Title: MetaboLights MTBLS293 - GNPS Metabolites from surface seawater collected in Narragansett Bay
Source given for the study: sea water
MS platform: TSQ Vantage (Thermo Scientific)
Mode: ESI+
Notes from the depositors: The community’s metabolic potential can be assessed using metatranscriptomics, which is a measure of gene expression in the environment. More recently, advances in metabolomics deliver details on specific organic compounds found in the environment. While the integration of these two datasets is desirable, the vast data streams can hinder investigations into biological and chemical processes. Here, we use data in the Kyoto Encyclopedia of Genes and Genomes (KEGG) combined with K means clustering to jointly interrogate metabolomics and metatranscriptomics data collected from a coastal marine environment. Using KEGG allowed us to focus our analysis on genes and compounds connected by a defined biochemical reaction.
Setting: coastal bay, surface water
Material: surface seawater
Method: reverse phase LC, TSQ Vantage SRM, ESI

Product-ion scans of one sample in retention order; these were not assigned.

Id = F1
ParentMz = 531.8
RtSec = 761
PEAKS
175.0 | 448
177.1 | 587
192.4 | 438
199.1 | 240
223.0 | 154
228.7 | 301
235.1 | 572
236.5 | 297
253.0 | 421
258.6 | 613
272.5 | 289
273.6 | 286
279.3 | 267
292.6 | 189
302.6 | 432
308.0 | 271
312.9 | 346
315.3 | 200
323.3 | 344
346.6 | 349
358.3 | 183
360.6 | 183
361.5 | 152
368.0 | 219
391.2 | 569
417.0 | 133
457.4 | 131
468.9 | 249
470.9 | 561
487.8 | 779
502.5 | 532
509.5 | 999
512.8 | 209
513.7 | 292
515.1 | 338
523.1 | 219
END

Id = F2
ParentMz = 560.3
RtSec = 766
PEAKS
168.2 | 136
177.1 | 376
199.0 | 999
221.1 | 687
223.4 | 44
243.0 | 410
243.7 | 70
247.0 | 55
254.6 | 36
265.0 | 206
283.2 | 79
287.0 | 57
309.3 | 323
328.6 | 40
351.4 | 40
352.9 | 65
371.2 | 59
397.1 | 310
416.6 | 49
428.1 | 49
437.0 | 85
440.7 | 163
450.4 | 97
459.0 | 76
485.2 | 282
494.5 | 91
503.3 | 91
506.2 | 98
516.1 | 301
516.7 | 46
518.8 | 45
529.3 | 94
538.2 | 275
542.6 | 50
547.1 | 137
550.9 | 47
END

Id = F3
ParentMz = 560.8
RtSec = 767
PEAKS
168.0 | 129
174.8 | 54
175.9 | 40
177.0 | 423
177.8 | 56
178.3 | 39
199.0 | 395
221.0 | 999
221.8 | 158
239.1 | 51
242.9 | 815
262.4 | 42
265.1 | 471
286.1 | 144
286.8 | 80
309.0 | 210
327.1 | 92
331.1 | 89
353.2 | 151
397.1 | 110
441.2 | 59
462.0 | 35
463.0 | 64
484.8 | 76
494.1 | 38
516.3 | 431
529.0 | 42
538.3 | 338
538.9 | 47
541.9 | 53
542.5 | 40
543.5 | 62
END

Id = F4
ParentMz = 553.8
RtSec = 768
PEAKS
177.1 | 920
191.0 | 149
206.6 | 146
207.8 | 482
214.6 | 309
221.0 | 401
228.0 | 198
229.7 | 647
236.6 | 172
242.7 | 255
250.0 | 233
251.5 | 999
265.0 | 219
294.6 | 291
295.4 | 229
300.2 | 156
309.1 | 291
327.0 | 151
339.2 | 323
358.1 | 234
368.9 | 407
383.6 | 655
387.4 | 160
415.1 | 162
424.9 | 464
470.8 | 231
494.4 | 209
500.5 | 234
509.8 | 663
510.9 | 194
516.9 | 163
522.1 | 323
523.2 | 220
544.7 | 299
545.3 | 421
545.9 | 171
END

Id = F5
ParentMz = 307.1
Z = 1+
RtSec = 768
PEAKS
139.0 | 6
151.9 | 8
183.0 | 89
185.0 | 248
186.0 | 23
197.0 | 17
201.1 | 8
261.9 | 26
263.1 | 39
275.1 | 18
277.1 | 266
278.1 | 37
288.9 | 74
290.1 | 20
307.1 | 999
END

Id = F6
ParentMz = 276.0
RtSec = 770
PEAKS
165.4 | 24
171.3 | 46
178.0 | 35
215.2 | 27
220.2 | 22
230.1 | 113
234.8 | 999
241.0 | 53
246.2 | 36
248.6 | 32
252.4 | 35
257.2 | 40
257.9 | 205
259.4 | 67
261.2 | 47
267.2 | 47
272.3 | 26
275.7 | 82
END

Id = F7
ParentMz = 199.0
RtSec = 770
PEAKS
66.9 | 73
68.9 | 269
70.9 | 62
72.0 | 65
79.1 | 119
80.9 | 294
82.9 | 616
84.1 | 38
85.9 | 138
92.9 | 308
95.0 | 265
96.9 | 479
98.1 | 80
99.9 | 229
107.0 | 245
109.1 | 72
110.0 | 53
111.0 | 232
114.1 | 138
121.1 | 215
122.1 | 48
123.1 | 38
124.0 | 58
125.1 | 131
128.1 | 170
135.0 | 72
138.0 | 50
139.1 | 55
142.1 | 77
156.3 | 105
157.0 | 51
157.9 | 979
163.1 | 84
180.1 | 68
181.2 | 259
199.1 | 999
END

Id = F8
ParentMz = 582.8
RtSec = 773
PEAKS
177.1 | 642
198.1 | 87
199.1 | 702
221.1 | 999
243.0 | 869
265.1 | 883
265.8 | 129
283.0 | 98
287.0 | 366
307.9 | 78
309.1 | 203
323.1 | 78
327.4 | 104
330.9 | 129
353.0 | 486
371.3 | 93
375.2 | 115
397.1 | 184
441.2 | 154
447.3 | 82
468.6 | 66
472.1 | 60
483.4 | 93
485.2 | 133
486.0 | 119
503.1 | 125
526.8 | 59
529.0 | 118
529.5 | 68
538.2 | 673
546.8 | 105
560.4 | 449
564.5 | 93
565.2 | 92
573.1 | 262
573.9 | 89
END

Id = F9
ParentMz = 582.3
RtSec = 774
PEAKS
168.0 | 94
176.0 | 89
177.0 | 250
199.1 | 584
221.0 | 999
229.6 | 130
243.0 | 293
265.0 | 584
286.5 | 59
287.1 | 330
308.4 | 127
309.2 | 93
312.3 | 82
330.0 | 44
353.2 | 205
355.1 | 38
361.3 | 134
371.2 | 51
397.1 | 127
415.2 | 120
419.2 | 56
441.2 | 132
459.5 | 80
479.2 | 54
485.2 | 75
507.2 | 84
516.3 | 89
528.5 | 73
529.3 | 107
538.0 | 143
538.6 | 221
547.3 | 126
560.0 | 415
564.3 | 72
565.3 | 65
573.6 | 124
END

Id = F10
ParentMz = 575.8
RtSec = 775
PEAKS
177.0 | 277
184.0 | 249
207.2 | 296
212.1 | 260
214.8 | 343
221.2 | 983
236.7 | 999
243.1 | 414
250.1 | 513
250.8 | 348
251.5 | 489
258.7 | 711
272.4 | 523
273.5 | 629
279.1 | 445
295.5 | 811
302.6 | 376
311.2 | 791
324.3 | 618
326.5 | 244
341.2 | 479
353.3 | 292
360.8 | 505
367.3 | 892
382.8 | 575
448.6 | 257
491.5 | 233
493.2 | 243
523.1 | 297
523.6 | 301
524.6 | 871
539.1 | 358
545.8 | 301
547.8 | 237
553.8 | 360
559.2 | 346
END

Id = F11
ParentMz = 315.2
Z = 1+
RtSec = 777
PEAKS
121.1 | 82
135.0 | 521
157.0 | 134
159.1 | 345
160.9 | 89
163.2 | 102
169.1 | 93
171.2 | 137
173.3 | 134
177.1 | 120
181.1 | 225
183.1 | 62
185.1 | 180
189.1 | 99
195.0 | 115
197.2 | 66
201.2 | 84
205.3 | 72
207.1 | 62
209.2 | 130
211.1 | 136
213.2 | 273
215.0 | 107
221.1 | 65
222.0 | 71
227.2 | 225
231.2 | 252
237.2 | 384
241.1 | 445
255.1 | 389
259.0 | 747
273.0 | 95
273.8 | 97
279.2 | 75
287.2 | 395
297.1 | 999
END

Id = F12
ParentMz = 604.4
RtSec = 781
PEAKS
177.1 | 390
184.1 | 52
199.0 | 761
219.1 | 90
221.0 | 999
221.6 | 170
238.9 | 73
243.1 | 716
245.0 | 47
262.7 | 73
265.0 | 559
283.3 | 294
287.2 | 152
309.0 | 119
327.2 | 308
340.0 | 222
353.3 | 105
387.5 | 53
397.4 | 71
399.2 | 125
439.2 | 221
441.3 | 291
443.4 | 188
485.3 | 67
489.5 | 35
516.4 | 513
547.6 | 130
551.3 | 158
560.1 | 817
563.2 | 112
568.2 | 271
579.4 | 66
582.2 | 716
582.8 | 271
586.1 | 388
586.8 | 156
END

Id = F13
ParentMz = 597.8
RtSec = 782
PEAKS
177.2 | 179
198.9 | 329
206.0 | 355
206.7 | 211
214.4 | 515
221.1 | 203
229.7 | 598
235.3 | 277
251.5 | 212
258.3 | 189
265.1 | 440
269.8 | 180
278.7 | 246
280.5 | 203
286.5 | 397
327.1 | 129
341.2 | 158
354.3 | 179
367.2 | 168
397.3 | 287
399.2 | 193
405.8 | 279
449.1 | 128
471.2 | 131
514.9 | 185
515.9 | 220
530.5 | 236
545.3 | 208
546.8 | 296
554.0 | 999
566.7 | 326
569.4 | 437
573.3 | 156
575.7 | 376
579.4 | 202
580.1 | 271
END

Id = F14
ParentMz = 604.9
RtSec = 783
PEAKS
175.1 | 61
177.0 | 277
199.0 | 155
199.7 | 94
221.1 | 999
221.7 | 55
242.3 | 59
243.0 | 488
265.0 | 348
286.6 | 112
287.1 | 139
353.3 | 77
355.4 | 48
369.2 | 140
371.5 | 107
397.3 | 188
416.4 | 86
443.2 | 44
462.3 | 51
463.4 | 46
484.9 | 65
486.0 | 76
507.0 | 99
516.3 | 468
524.5 | 89
528.6 | 57
538.0 | 100
550.3 | 44
558.9 | 80
560.2 | 238
572.7 | 61
582.0 | 191
582.9 | 59
586.1 | 70
587.2 | 112
598.6 | 154
END

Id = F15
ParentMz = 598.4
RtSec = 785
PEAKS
177.1 | 323
199.3 | 510
207.6 | 354
221.2 | 156
229.7 | 517
236.7 | 396
243.1 | 444
250.4 | 190
251.5 | 999
258.6 | 177
265.1 | 538
280.7 | 466
283.0 | 181
286.8 | 225
302.4 | 209
323.2 | 519
326.2 | 529
341.3 | 514
360.6 | 409
362.0 | 376
367.1 | 427
402.4 | 170
414.8 | 203
426.6 | 283
500.7 | 376
505.1 | 173
514.7 | 382
544.4 | 195
546.6 | 376
553.8 | 213
557.1 | 170
566.2 | 140
575.9 | 303
588.1 | 236
588.8 | 553
589.8 | 868
END

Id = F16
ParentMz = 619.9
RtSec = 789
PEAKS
191.1 | 139
206.0 | 165
207.2 | 188
214.7 | 172
229.6 | 197
235.1 | 129
236.8 | 162
251.6 | 649
258.5 | 698
267.2 | 216
272.4 | 594
273.4 | 999
280.5 | 315
293.0 | 312
295.5 | 336
297.2 | 212
302.4 | 422
307.1 | 165
309.0 | 146
326.2 | 242
351.2 | 160
357.9 | 362
382.4 | 259
388.3 | 142
405.4 | 129
411.2 | 177
432.6 | 202
452.3 | 189
497.1 | 493
514.1 | 278
536.7 | 326
589.3 | 240
597.6 | 432
601.1 | 140
602.1 | 221
620.2 | 174
END

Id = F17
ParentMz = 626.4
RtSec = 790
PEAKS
177.1 | 511
199.1 | 210
220.8 | 999
239.1 | 125
243.0 | 64
243.7 | 227
262.8 | 285
264.1 | 142
265.3 | 562
270.9 | 110
307.0 | 65
309.1 | 222
353.2 | 320
371.5 | 265
378.4 | 78
396.7 | 114
414.7 | 171
421.3 | 392
463.1 | 800
464.1 | 175
503.3 | 163
504.6 | 285
511.5 | 122
525.1 | 280
528.6 | 194
547.5 | 96
568.9 | 52
573.4 | 66
582.5 | 300
591.1 | 769
595.6 | 502
597.4 | 534
604.3 | 807
608.1 | 326
608.7 | 381
617.5 | 91
END

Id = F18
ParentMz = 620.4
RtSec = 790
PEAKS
190.7 | 185
206.1 | 392
221.2 | 553
229.4 | 209
230.0 | 411
235.1 | 328
251.7 | 691
253.2 | 300
258.6 | 531
272.5 | 343
273.6 | 312
278.9 | 770
294.6 | 568
309.3 | 189
323.1 | 280
326.3 | 254
326.9 | 374
358.2 | 402
359.3 | 237
371.1 | 217
384.8 | 232
388.1 | 232
456.3 | 239
471.1 | 316
490.2 | 560
492.8 | 209
554.1 | 200
561.1 | 365
568.8 | 999
572.6 | 196
584.2 | 189
585.2 | 208
590.2 | 322
590.7 | 891
601.7 | 210
602.5 | 544
END

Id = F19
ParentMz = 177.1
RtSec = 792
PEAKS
87.0 | 120
87.8 | 26
95.0 | 22
100.9 | 203
120.9 | 28
130.8 | 57
132.1 | 31
134.9 | 41
136.0 | 36
149.0 | 563
159.0 | 999
168.0 | 28
176.9 | 60
END

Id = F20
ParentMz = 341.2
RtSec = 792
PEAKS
105.1 | 172
119.0 | 71
121.1 | 63
133.1 | 271
145.1 | 93
151.1 | 107
157.1 | 145
161.0 | 692
163.0 | 137
164.9 | 91
175.1 | 74
179.0 | 137
185.0 | 80
189.2 | 110
195.1 | 113
197.2 | 180
203.2 | 189
207.2 | 98
209.3 | 63
211.1 | 125
213.0 | 214
221.0 | 540
223.2 | 119
235.2 | 163
237.2 | 76
239.1 | 151
253.1 | 93
257.2 | 305
263.3 | 95
267.1 | 259
277.3 | 122
285.1 | 272
295.2 | 530
312.0 | 64
313.2 | 999
323.2 | 420
END

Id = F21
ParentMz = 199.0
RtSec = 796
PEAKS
67.0 | 99
68.9 | 389
70.0 | 58
71.0 | 60
71.9 | 169
78.9 | 115
80.9 | 373
81.8 | 67
82.9 | 648
84.0 | 93
84.9 | 72
85.9 | 158
92.9 | 227
94.9 | 350
96.0 | 89
97.0 | 744
98.0 | 109
99.9 | 149
106.9 | 533
108.9 | 94
111.0 | 289
114.0 | 157
120.9 | 494
123.1 | 64
125.0 | 183
126.1 | 48
128.1 | 187
135.1 | 83
139.1 | 93
142.1 | 84
156.2 | 87
157.9 | 865
163.2 | 58
180.1 | 119
181.0 | 225
199.2 | 999
END

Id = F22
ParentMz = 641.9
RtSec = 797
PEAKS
207.7 | 355
216.5 | 420
229.6 | 608
231.0 | 76
236.5 | 230
258.7 | 485
267.0 | 110
273.8 | 76
283.2 | 238
314.0 | 167
317.4 | 230
341.2 | 472
358.1 | 279
367.0 | 78
374.4 | 430
385.2 | 89
405.0 | 112
411.0 | 321
427.2 | 96
432.3 | 81
435.9 | 100
441.1 | 260
471.6 | 999
500.7 | 420
546.4 | 211
559.1 | 99
589.5 | 619
591.3 | 168
597.6 | 352
599.4 | 260
603.3 | 238
606.0 | 169
619.9 | 605
623.4 | 603
624.6 | 157
642.0 | 270
END

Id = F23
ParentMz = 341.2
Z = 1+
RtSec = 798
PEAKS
105.1 | 104
106.1 | 131
132.9 | 365
145.0 | 195
150.9 | 114
157.0 | 187
158.0 | 111
161.1 | 394
162.0 | 134
179.1 | 166
189.2 | 124
197.3 | 107
198.1 | 152
203.3 | 162
204.2 | 167
207.2 | 178
212.0 | 188
213.1 | 150
221.1 | 328
222.2 | 311
236.3 | 111
239.2 | 123
240.2 | 259
254.1 | 157
255.1 | 111
257.0 | 192
258.1 | 167
268.2 | 212
278.3 | 238
286.2 | 276
295.4 | 141
296.2 | 625
306.2 | 121
313.3 | 303
314.1 | 999
324.2 | 626
END

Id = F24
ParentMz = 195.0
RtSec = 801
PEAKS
57.9 | 34
88.9 | 24
133.2 | 24
135.0 | 182
138.1 | 79
149.0 | 54
152.9 | 58
153.9 | 999
159.0 | 22
165.7 | 39
174.1 | 31
176.2 | 23
177.0 | 115
195.1 | 50
END

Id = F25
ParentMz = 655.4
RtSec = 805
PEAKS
199.2 | 416
243.2 | 305
261.0 | 93
295.2 | 182
309.3 | 47
322.7 | 730
323.3 | 155
350.7 | 278
458.8 | 39
481.1 | 294
494.4 | 139
557.2 | 251
568.3 | 39
582.4 | 102
613.6 | 439
624.0 | 620
627.0 | 403
637.2 | 999
639.9 | 561
END

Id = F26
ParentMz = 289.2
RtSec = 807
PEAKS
125.1 | 87
144.9 | 96
156.2 | 30
159.2 | 118
171.1 | 112
177.0 | 54
189.1 | 44
194.9 | 130
207.2 | 55
211.2 | 329
215.2 | 234
216.0 | 137
218.8 | 29
221.1 | 63
229.0 | 295
231.0 | 164
233.2 | 77
235.2 | 99
243.2 | 274
244.0 | 146
245.2 | 68
247.0 | 150
247.9 | 774
249.1 | 103
253.1 | 216
257.2 | 68
257.9 | 81
265.5 | 66
270.7 | 33
271.2 | 999
289.1 | 51
END

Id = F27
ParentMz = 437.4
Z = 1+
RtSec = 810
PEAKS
210.6 | 28
213.1 | 35
243.2 | 39
252.1 | 21
276.3 | 23
281.1 | 24
284.2 | 45
291.3 | 39
300.2 | 31
352.1 | 55
363.0 | 20
367.2 | 34
379.2 | 60
391.1 | 200
392.1 | 999
396.1 | 23
413.2 | 24
419.1 | 203
420.5 | 24
425.5 | 77
END

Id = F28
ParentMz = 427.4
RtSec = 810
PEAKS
129.0 | 297
136.0 | 99
141.1 | 49
147.2 | 40
255.1 | 30
260.2 | 26
269.0 | 999
287.2 | 480
299.1 | 39
301.4 | 44
302.7 | 90
315.1 | 22
316.1 | 46
323.1 | 30
365.4 | 21
373.4 | 46
381.3 | 115
386.8 | 60
391.2 | 99
398.4 | 22
398.9 | 77
408.9 | 81
410.2 | 82
419.2 | 93
END

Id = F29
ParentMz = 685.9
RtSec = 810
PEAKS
352.9 | 177
481.3 | 65
494.1 | 392
502.3 | 168
523.3 | 107
529.5 | 672
574.9 | 303
625.1 | 177
628.1 | 315
640.7 | 94
643.4 | 337
653.1 | 165
653.6 | 104
656.6 | 298
663.8 | 348
667.1 | 999
END

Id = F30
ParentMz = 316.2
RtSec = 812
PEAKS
161.2 | 107
161.8 | 28
166.1 | 22
168.1 | 52
191.1 | 94
218.4 | 93
223.0 | 208
225.6 | 147
231.1 | 112
239.1 | 711
241.2 | 151
242.2 | 175
245.2 | 59
253.1 | 486
256.2 | 282
257.8 | 93
270.5 | 159
275.0 | 421
281.0 | 80
282.4 | 49
283.1 | 183
287.7 | 44
289.3 | 30
292.7 | 93
298.3 | 904
299.0 | 999
301.2 | 102
316.2 | 496
END

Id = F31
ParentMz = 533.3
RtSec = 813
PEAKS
175.2 | 43
184.1 | 75
199.1 | 21
238.2 | 40
273.6 | 68
274.2 | 30
289.2 | 50
307.2 | 89
328.7 | 90
337.0 | 57
341.2 | 332
361.0 | 81
386.0 | 61
393.1 | 273
413.3 | 86
455.1 | 38
459.5 | 56
470.8 | 94
480.6 | 338
481.2 | 429
481.8 | 149
496.2 | 115
497.0 | 399
502.7 | 310
515.0 | 484
516.0 | 62
524.3 | 674
524.8 | 999
525.4 | 48
END

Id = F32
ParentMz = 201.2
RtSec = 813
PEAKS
73.0 | 34
81.0 | 74
82.9 | 106
91.1 | 42
91.9 | 43
94.9 | 65
101.2 | 50
103.1 | 60
105.2 | 47
108.9 | 29
111.0 | 24
114.2 | 114
120.0 | 29
123.1 | 33
125.1 | 34
129.0 | 136
130.6 | 61
136.8 | 51
142.8 | 36
143.7 | 31
149.0 | 47
151.1 | 49
155.0 | 146
156.1 | 205
159.0 | 274
159.9 | 702
171.0 | 88
173.2 | 75
180.1 | 62
180.7 | 137
182.9 | 999
184.1 | 147
189.1 | 90
193.1 | 126
201.2 | 281
END

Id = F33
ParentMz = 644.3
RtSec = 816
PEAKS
220.9 | 81
243.5 | 25
251.5 | 72
265.3 | 87
283.1 | 29
309.3 | 27
344.6 | 60
354.2 | 35
371.6 | 47
388.0 | 97
415.3 | 28
420.3 | 56
432.2 | 34
453.5 | 33
458.1 | 54
485.3 | 28
489.4 | 47
493.7 | 91
502.7 | 30
516.0 | 142
518.0 | 25
559.6 | 78
573.4 | 23
574.5 | 93
581.3 | 120
582.3 | 167
591.2 | 98
597.9 | 60
609.3 | 25
613.5 | 24
626.1 | 217
626.6 | 161
627.3 | 88
634.7 | 999
635.4 | 301
636.9 | 69
END

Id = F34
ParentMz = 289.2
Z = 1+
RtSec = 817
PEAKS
109.8 | 21
136.0 | 25
146.1 | 28
147.0 | 20
159.9 | 42
168.9 | 35
171.2 | 34
172.1 | 64
177.9 | 45
186.2 | 38
187.1 | 70
188.3 | 30
190.3 | 24
196.2 | 32
197.1 | 36
205.3 | 24
211.2 | 43
212.1 | 286
213.0 | 35
214.2 | 140
226.3 | 30
229.1 | 266
230.2 | 797
233.0 | 307
234.1 | 762
236.3 | 32
244.3 | 29
246.3 | 20
247.3 | 56
248.1 | 111
254.2 | 42
271.1 | 169
272.1 | 999
END

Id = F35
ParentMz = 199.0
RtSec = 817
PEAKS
66.9 | 120
68.9 | 324
71.0 | 103
72.0 | 77
79.0 | 106
81.0 | 365
82.9 | 648
84.0 | 71
84.9 | 112
86.0 | 137
92.9 | 321
93.9 | 47
95.0 | 292
95.9 | 64
96.9 | 628
97.9 | 73
99.9 | 227
107.0 | 315
109.0 | 84
109.9 | 62
111.0 | 236
113.9 | 259
120.9 | 313
125.0 | 122
128.1 | 129
135.0 | 74
142.1 | 109
156.1 | 86
156.9 | 44
157.9 | 713
163.3 | 43
164.3 | 46
178.1 | 64
180.0 | 72
181.0 | 296
199.2 | 999
END

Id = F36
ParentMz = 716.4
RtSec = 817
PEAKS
221.2 | 153
240.3 | 406
385.3 | 48
444.4 | 267
488.3 | 979
604.3 | 214
694.0 | 47
698.2 | 694
699.0 | 111
707.5 | 441
716.6 | 999
END

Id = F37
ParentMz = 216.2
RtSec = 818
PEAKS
78.8 | 27
109.3 | 36
134.0 | 68
139.0 | 193
146.2 | 46
154.4 | 21
157.0 | 95
159.0 | 20
170.0 | 50
171.1 | 242
175.0 | 532
184.1 | 28
188.3 | 25
189.1 | 62
195.1 | 72
196.1 | 35
198.0 | 999
199.1 | 612
200.8 | 35
204.4 | 161
204.9 | 85
215.8 | 420
216.4 | 62
END

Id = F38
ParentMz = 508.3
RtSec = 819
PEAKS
229.4 | 173
273.2 | 38
274.3 | 35
291.1 | 88
300.2 | 131
320.8 | 39
339.9 | 49
364.5 | 135
379.1 | 78
390.9 | 21
423.2 | 25
447.0 | 30
447.8 | 44
464.5 | 24
466.9 | 92
467.5 | 129
473.4 | 53
494.3 | 61
496.8 | 999
497.5 | 209
499.7 | 40
END

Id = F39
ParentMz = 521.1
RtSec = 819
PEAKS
153.0 | 123
205.0 | 207
212.9 | 116
301.3 | 351
317.1 | 879
374.2 | 28
379.0 | 238
380.3 | 163
401.2 | 146
404.7 | 82
415.2 | 144
422.8 | 512
459.1 | 97
463.6 | 250
467.7 | 153
474.4 | 129
486.0 | 200
503.0 | 999
521.4 | 74
END

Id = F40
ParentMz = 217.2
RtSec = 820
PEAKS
73.0 | 63
80.9 | 13
83.0 | 6
95.1 | 18
111.1 | 20
115.1 | 37
123.1 | 15
126.9 | 152
132.8 | 11
135.0 | 15
138.9 | 206
145.1 | 113
147.1 | 38
151.3 | 32
155.1 | 98
156.9 | 78
159.2 | 25
161.0 | 13
170.3 | 21
170.9 | 87
172.1 | 19
173.0 | 96
175.1 | 44
176.0 | 209
181.1 | 7
185.1 | 47
188.1 | 9
196.4 | 138
199.1 | 160
199.9 | 100
203.1 | 9
205.1 | 36
217.1 | 999
END
